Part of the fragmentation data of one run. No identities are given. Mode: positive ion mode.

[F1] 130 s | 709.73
│ m/z (Th) │ Height │
│ 476.357 │ 15 │
│ 529.906 │ 15 │
│ 543.408 │ 27 │
│ 565.434 │ 17 │
│ 595.251 │ 22 │
│ 596.046 │ 27 │
│ 611.341 │ 19 │
│ 644.227 │ 20 │
│ 645.218 │ 23 │
│ 648.547 │ 30 │
│ 655.790 │ 16 │
│ 658.071 │ 27 │
│ 691.009 │ 76 │
│ 691.563 │ 73 │
│ 692.311 │ 100 │
│ 693.310 │ 23 │
│ 694.629 │ 15 │
│ 700.141 │ 40 │

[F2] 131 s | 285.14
│ m/z (Th) │ Height │
│ 195.055 │ 7 │
│ 196.995 │ 7 │
│ 225.075 │ 11 │
│ 226.058 │ 14 │
│ 238.244 │ 13 │
│ 239.177 │ 47 │
│ 240.119 │ 9 │
│ 241.150 │ 12 │
│ 242.221 │ 7 │
│ 249.177 │ 25 │
│ 252.158 │ 23 │
│ 253.211 │ 10 │
│ 257.101 │ 9 │
│ 266.150 │ 7 │
│ 267.139 │ 100 │
│ 268.045 │ 21 │
│ 270.005 │ 92 │
│ 276.111 │ 7 │

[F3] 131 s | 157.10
│ m/z (Th) │ Height │
│ 92.093 │ 10 │
│ 96.979 │ 9 │
│ 110.978 │ 12 │
│ 112.968 │ 10 │
│ 115.030 │ 6 │
│ 115.936 │ 4 │
│ 121.047 │ 5 │
│ 129.018 │ 6 │
│ 138.939 │ 100 │
│ 140.067 │ 7 │

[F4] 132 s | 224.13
│ m/z (Th) │ Height │
│ 144.136 │ 8 │
│ 160.020 │ 6 │
│ 161.883 │ 8 │
│ 164.095 │ 15 │
│ 164.954 │ 30 │
│ 168.000 │ 5 │
│ 178.044 │ 25 │
│ 179.134 │ 8 │
│ 180.152 │ 17 │
│ 182.078 │ 9 │
│ 182.926 │ 27 │
│ 188.109 │ 8 │
│ 189.094 │ 7 │
│ 195.140 │ 4 │
│ 200.957 │ 5 │
│ 206.045 │ 100 │
│ 206.993 │ 17 │
│ 209.062 │ 6 │

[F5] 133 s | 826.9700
│ m/z (Th) │ Height │
│ 402.397 │ 11 │
│ 419.283 │ 15 │
│ 460.304 │ 13 │
│ 463.384 │ 19 │
│ 501.085 │ 17 │
│ 624.381 │ 10 │
│ 663.586 │ 11 │
│ 680.987 │ 12 │
│ 729.586 │ 16 │
│ 773.331 │ 21 │
│ 781.961 │ 10 │
│ 782.938 │ 14 │
│ 786.346 │ 26 │
│ 791.107 │ 27 │
│ 807.290 │ 19 │
│ 808.124 │ 100 │
│ 809.102 │ 85 │
│ 810.273 │ 13 │

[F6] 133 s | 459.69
│ m/z (Th) │ Height │
│ 300.910 │ 4 │
│ 326.206 │ 8 │
│ 344.134 │ 33 │
│ 345.115 │ 6 │
│ 398.214 │ 13 │
│ 414.113 │ 8 │
│ 415.157 │ 19 │
│ 416.143 │ 13 │
│ 423.084 │ 10 │
│ 423.968 │ 9 │
│ 428.274 │ 8 │
│ 429.160 │ 4 │
│ 430.458 │ 6 │
│ 441.082 │ 100 │
│ 442.133 │ 48 │
│ 442.997 │ 10 │
│ 450.133 │ 12 │
│ 450.903 │ 7 │

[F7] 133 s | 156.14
│ m/z (Th) │ Height │
│ 82.974 │ 6 │
│ 95.954 │ 11 │
│ 96.915 │ 6 │
│ 97.957 │ 9 │
│ 99.037 │ 5 │
│ 99.909 │ 7 │
│ 109.891 │ 31 │
│ 111.045 │ 17 │
│ 111.927 │ 5 │
│ 112.897 │ 11 │
│ 113.965 │ 79 │
│ 124.059 │ 14 │
│ 127.110 │ 7 │
│ 128.054 │ 44 │
│ 133.115 │ 5 │
│ 138.033 │ 100 │
│ 138.896 │ 18 │
│ 147.163 │ 15 │

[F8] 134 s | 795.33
│ m/z (Th) │ Height │
│ 526.619 │ 12 │
│ 554.160 │ 11 │
│ 590.185 │ 11 │
│ 612.488 │ 13 │
│ 692.950 │ 13 │
│ 727.377 │ 14 │
│ 733.266 │ 14 │
│ 741.302 │ 13 │
│ 745.673 │ 16 │
│ 751.217 │ 24 │
│ 751.879 │ 13 │
│ 754.973 │ 17 │
│ 758.971 │ 27 │
│ 777.154 │ 100 │
│ 778.226 │ 19 │
│ 783.438 │ 12 │
│ 784.943 │ 10 │
│ 785.955 │ 17 │

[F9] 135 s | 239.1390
│ m/z (Th) │ Height │
│ 83.957 │ 100 │
│ 176.985 │ 3 │
│ 179.000 │ 7 │
│ 180.148 │ 5 │
│ 193.032 │ 15 │
│ 194.021 │ 7 │
│ 195.023 │ 12 │
│ 203.053 │ 3 │
│ 204.139 │ 3 │
│ 209.131 │ 4 │
│ 211.111 │ 8 │
│ 216.220 │ 3 │
│ 221.026 │ 74 │
│ 222.032 │ 19 │
│ 229.896 │ 9 │

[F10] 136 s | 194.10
│ m/z (Th) │ Height │
│ 83.985 │ 3 │
│ 136.030 │ 3 │
│ 137.044 │ 8 │
│ 137.990 │ 71 │
│ 148.015 │ 7 │
│ 149.921 │ 6 │
│ 150.969 │ 3 │
│ 151.994 │ 10 │
│ 152.992 │ 6 │
│ 162.051 │ 36 │
│ 163.007 │ 24 │
│ 166.120 │ 5 │
│ 176.011 │ 28 │
│ 177.000 │ 30 │
│ 178.976 │ 100 │
│ 184.833 │ 13 │

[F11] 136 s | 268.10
│ m/z (Th) │ Height │
│ 135.967 │ 100 │
│ 165.938 │ 4 │
│ 182.057 │ 4 │
│ 192.082 │ 3 │
│ 196.090 │ 3 │
│ 206.149 │ 6 │
│ 207.052 │ 4 │
│ 208.089 │ 16 │
│ 209.162 │ 3 │
│ 210.053 │ 6 │
│ 222.012 │ 18 │
│ 223.058 │ 6 │
│ 224.035 │ 13 │
│ 232.119 │ 13 │
│ 240.086 │ 4 │
│ 249.118 │ 11 │
│ 250.119 │ 92 │
│ 251.058 │ 11 │

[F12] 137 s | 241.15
│ m/z (Th) │ Height │
│ 83.895 │ 15 │
│ 128.047 │ 14 │
│ 143.991 │ 12 │
│ 168.161 │ 7 │
│ 177.116 │ 6 │
│ 179.182 │ 6 │
│ 181.037 │ 12 │
│ 182.028 │ 4 │
│ 195.113 │ 25 │
│ 196.040 │ 69 │
│ 197.109 │ 13 │
│ 199.219 │ 5 │
│ 205.046 │ 9 │
│ 211.062 │ 6 │
│ 213.070 │ 9 │
│ 223.041 │ 100 │
│ 224.141 │ 22 │
│ 232.098 │ 8 │

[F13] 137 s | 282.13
│ m/z (Th) │ Height │
│ 152.056 │ 4 │
│ 178.001 │ 4 │
│ 194.120 │ 5 │
│ 218.107 │ 5 │
│ 220.099 │ 11 │
│ 221.009 │ 8 │
│ 222.036 │ 14 │
│ 224.049 │ 4 │
│ 236.105 │ 15 │
│ 237.091 │ 8 │
│ 238.134 │ 14 │
│ 246.072 │ 11 │
│ 252.063 │ 6 │
│ 254.160 │ 6 │
│ 263.175 │ 26 │
│ 264.094 │ 100 │
│ 265.215 │ 12 │
│ 272.785 │ 4 │

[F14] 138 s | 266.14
│ m/z (Th) │ Height │
│ 178.077 │ 5 │
│ 179.987 │ 7 │
│ 188.001 │ 6 │
│ 192.089 │ 7 │
│ 193.991 │ 6 │
│ 202.226 │ 5 │
│ 204.115 │ 8 │
│ 205.142 │ 5 │
│ 206.115 │ 19 │
│ 207.033 │ 6 │
│ 220.132 │ 24 │
│ 220.946 │ 5 │
│ 222.180 │ 20 │
│ 230.079 │ 22 │
│ 238.139 │ 9 │
│ 248.060 │ 100 │
│ 249.068 │ 15 │
│ 266.143 │ 50 │

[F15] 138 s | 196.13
│ m/z (Th) │ Height │
│ 95.883 │ 3 │
│ 122.020 │ 5 │
│ 135.988 │ 22 │
│ 137.098 │ 3 │
│ 137.974 │ 4 │
│ 149.998 │ 29 │
│ 151.113 │ 5 │
│ 152.020 │ 13 │
│ 153.053 │ 5 │
│ 154.043 │ 6 │
│ 159.918 │ 3 │
│ 161.027 │ 3 │
│ 165.101 │ 3 │
│ 168.065 │ 11 │
│ 178.024 │ 100 │
│ 178.984 │ 13 │
│ 181.059 │ 12 │
│ 186.804 │ 11 │

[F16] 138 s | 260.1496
│ m/z (Th) │ Height │
│ 116.011 │ 11 │
│ 156.094 │ 5 │
│ 198.095 │ 7 │
│ 200.034 │ 16 │
│ 201.093 │ 20 │
│ 202.105 │ 9 │
│ 212.962 │ 6 │
│ 214.065 │ 13 │
│ 214.998 │ 6 │
│ 216.119 │ 9 │
│ 217.126 │ 7 │
│ 224.075 │ 14 │
│ 231.060 │ 6 │
│ 241.128 │ 17 │
│ 242.067 │ 100 │
│ 243.104 │ 17 │
│ 245.105 │ 44 │
│ 250.947 │ 10 │

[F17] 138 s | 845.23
│ m/z (Th) │ Height │
│ 455.919 │ 7 │
│ 553.285 │ 8 │
│ 627.995 │ 7 │
│ 651.421 │ 8 │
│ 655.223 │ 12 │
│ 656.180 │ 13 │
│ 681.844 │ 16 │
│ 688.728 │ 12 │
│ 699.238 │ 11 │
│ 719.016 │ 9 │
│ 767.112 │ 10 │
│ 794.163 │ 15 │
│ 801.217 │ 29 │
│ 810.026 │ 9 │
│ 823.812 │ 8 │
│ 826.310 │ 25 │
│ 827.224 │ 100 │
│ 828.183 │ 8 │

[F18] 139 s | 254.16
│ m/z (Th) │ Height │
│ 166.055 │ 3 │
│ 180.079 │ 4 │
│ 192.041 │ 3 │
│ 194.031 │ 79 │
│ 195.066 │ 100 │
│ 208.099 │ 11 │
│ 209.112 │ 5 │
│ 210.106 │ 8 │
│ 212.063 │ 5 │
│ 218.111 │ 5 │
│ 220.104 │ 4 │
│ 224.081 │ 3 │
│ 235.222 │ 4 │
│ 236.084 │ 64 │
│ 237.117 │ 42 │
│ 245.034 │ 4 │

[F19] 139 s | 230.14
│ m/z (Th) │ Height │
│ 83.924 │ 3 │
│ 143.985 │ 4 │
│ 170.035 │ 100 │
│ 184.006 │ 7 │
│ 185.981 │ 5 │
│ 194.091 │ 5 │
│ 212.060 │ 45 │
│ 213.089 │ 5 │
│ 220.813 │ 5 │

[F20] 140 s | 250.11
│ m/z (Th) │ Height │
│ 174.084 │ 6 │
│ 177.986 │ 4 │
│ 186.007 │ 3 │
│ 188.095 │ 7 │
│ 190.119 │ 7 │
│ 191.128 │ 3 │
│ 192.116 │ 3 │
│ 204.027 │ 12 │
│ 205.052 │ 4 │
│ 206.045 │ 14 │
│ 214.122 │ 6 │
│ 220.027 │ 4 │
│ 222.069 │ 3 │
│ 231.040 │ 6 │
│ 232.077 │ 100 │
│ 233.015 │ 15 │
│ 240.912 │ 5 │

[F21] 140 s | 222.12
│ m/z (Th) │ Height │
│ 99.913 │ 13 │
│ 114.001 │ 15 │
│ 114.935 │ 6 │
│ 132.005 │ 22 │
│ 146.029 │ 47 │
│ 147.996 │ 8 │
│ 156.082 │ 44 │
│ 157.034 │ 12 │
│ 159.910 │ 12 │
│ 161.941 │ 16 │
│ 163.939 │ 27 │
│ 176.000 │ 15 │
│ 177.177 │ 7 │
│ 178.133 │ 12 │
│ 203.175 │ 8 │
│ 204.069 │ 100 │
│ 205.056 │ 13 │
│ 207.060 │ 11 │

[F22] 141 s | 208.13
│ m/z (Th) │ Height │
│ 124.019 │ 4 │
│ 133.959 │ 6 │
│ 136.074 │ 9 │
│ 146.027 │ 6 │
│ 147.046 │ 5 │
│ 148.040 │ 13 │
│ 149.181 │ 5 │
│ 152.056 │ 5 │
│ 161.986 │ 20 │
│ 163.906 │ 26 │
│ 165.959 │ 10 │
│ 166.794 │ 5 │
│ 172.145 │ 11 │
│ 180.028 │ 10 │
│ 184.837 │ 5 │
│ 190.011 │ 100 │
│ 190.962 │ 12 │
│ 192.940 │ 7 │

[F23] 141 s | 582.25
│ m/z (Th) │ Height │
│ 293.054 │ 9 │
│ 502.062 │ 3 │
│ 511.049 │ 4 │
│ 519.054 │ 3 │
│ 520.245 │ 6 │
│ 521.381 │ 7 │
│ 522.136 │ 4 │
│ 523.084 │ 4 │
│ 528.105 │ 5 │
│ 536.015 │ 6 │
│ 537.360 │ 6 │
│ 538.200 │ 18 │
│ 539.032 │ 6 │
│ 546.014 │ 11 │
│ 547.047 │ 12 │
│ 564.177 │ 100 │
│ 565.175 │ 35 │
│ 573.314 │ 5 │

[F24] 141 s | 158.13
│ m/z (Th) │ Height │
│ 97.986 │ 100 │
│ 98.919 │ 72 │
│ 101.946 │ 10 │
│ 106.878 │ 14 │
│ 116.021 │ 14 │
│ 116.855 │ 59 │
│ 140.058 │ 99 │
│ 140.991 │ 18 │

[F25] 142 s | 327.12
│ m/z (Th) │ Height │
│ 194.950 │ 3 │
│ 253.058 │ 3 │
│ 263.101 │ 5 │
│ 264.068 │ 4 │
│ 265.099 │ 8 │
│ 266.141 │ 3 │
│ 267.055 │ 6 │
│ 268.136 │ 3 │
│ 281.116 │ 16 │
│ 282.130 │ 7 │
│ 283.101 │ 16 │
│ 291.050 │ 12 │
│ 299.269 │ 6 │
│ 308.226 │ 7 │
│ 309.088 │ 100 │
│ 310.129 │ 16 │

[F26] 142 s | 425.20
│ m/z (Th) │ Height │
│ 123.982 │ 10 │
│ 229.126 │ 80 │
│ 284.083 │ 5 │
│ 302.188 │ 5 │
│ 319.116 │ 57 │
│ 320.124 │ 16 │
│ 346.133 │ 4 │
│ 363.093 │ 10 │
│ 365.164 │ 6 │
│ 366.220 │ 5 │
│ 379.093 │ 9 │
│ 381.102 │ 17 │
│ 382.074 │ 6 │
│ 389.035 │ 9 │
│ 389.984 │ 6 │
│ 397.051 │ 4 │
│ 407.066 │ 100 │
│ 408.167 │ 34 │

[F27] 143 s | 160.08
│ m/z (Th) │ Height │
│ 58.918 │ 3 │
│ 86.032 │ 3 │
│ 98.037 │ 18 │
│ 100.120 │ 11 │
│ 101.009 │ 15 │
│ 109.893 │ 5 │
│ 111.969 │ 5 │
│ 114.056 │ 23 │
│ 114.897 │ 9 │
│ 118.055 │ 12 │
│ 123.938 │ 8 │
│ 124.960 │ 5 │
│ 128.078 │ 11 │
│ 129.950 │ 5 │
│ 131.928 │ 7 │
│ 141.985 │ 100 │
│ 143.022 │ 14 │

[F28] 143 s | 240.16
│ m/z (Th) │ Height │
│ 148.080 │ 22 │
│ 150.003 │ 5 │
│ 152.033 │ 4 │
│ 154.075 │ 4 │
│ 162.076 │ 7 │
│ 166.131 │ 5 │
│ 167.986 │ 4 │
│ 176.178 │ 4 │
│ 178.019 │ 6 │
│ 179.981 │ 13 │
│ 181.111 │ 7 │
│ 193.142 │ 6 │
│ 194.093 │ 15 │
│ 196.054 │ 7 │
│ 208.087 │ 18 │
│ 212.089 │ 5 │
│ 222.037 │ 100 │
│ 223.125 │ 13 │

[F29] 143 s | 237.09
│ m/z (Th) │ Height │
│ 145.994 │ 100 │
│ 165.095 │ 5 │
│ 177.021 │ 3 │
│ 191.052 │ 12 │
│ 191.963 │ 5 │
│ 193.084 │ 9 │
│ 209.087 │ 6 │
│ 219.015 │ 66 │
│ 220.061 │ 7 │

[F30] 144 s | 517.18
│ m/z (Th) │ Height │
│ 388.071 │ 9 │
│ 437.362 │ 4 │
│ 455.351 │ 3 │
│ 471.102 │ 30 │
│ 473.152 │ 6 │
│ 481.000 │ 6 │
│ 499.096 │ 100 │
│ 500.055 │ 13 │
│ 507.954 │ 9 │

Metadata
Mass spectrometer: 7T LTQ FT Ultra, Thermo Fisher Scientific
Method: reverse phase LC, positive ESI, FT-ICR
Run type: pooled QC
Dataset: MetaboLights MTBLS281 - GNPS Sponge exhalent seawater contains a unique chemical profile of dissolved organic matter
